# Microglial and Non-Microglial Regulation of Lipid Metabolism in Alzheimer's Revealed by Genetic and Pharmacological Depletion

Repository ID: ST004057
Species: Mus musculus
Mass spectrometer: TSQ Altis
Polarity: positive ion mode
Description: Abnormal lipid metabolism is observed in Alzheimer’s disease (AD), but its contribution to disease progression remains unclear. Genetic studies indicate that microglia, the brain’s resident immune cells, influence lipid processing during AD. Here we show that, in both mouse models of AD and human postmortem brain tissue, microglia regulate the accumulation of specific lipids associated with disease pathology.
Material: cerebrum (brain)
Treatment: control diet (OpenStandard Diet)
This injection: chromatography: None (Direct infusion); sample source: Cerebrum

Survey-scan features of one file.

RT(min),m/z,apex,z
0.65,996.3,6.1e4,-
0.70,924.2,5.1e4,-
0.75,981.8,5.5e4,-
0.77,717.0,5.1e4,-
0.80,993.1,5.9e4,-
0.80,710.9,5.7e4,-
0.80,951.6,4.6e4,-
0.82,956.9,6.5e4,-
0.82,996.8,4.5e4,-
0.82,859.9,4.0e4,-
0.87,955.3,5.2e4,-
0.90,959.2,5.7e4,-
0.90,927.3,4.9e4,-
0.90,963.5,4.4e4,-
0.92,952.0,5.2e4,-
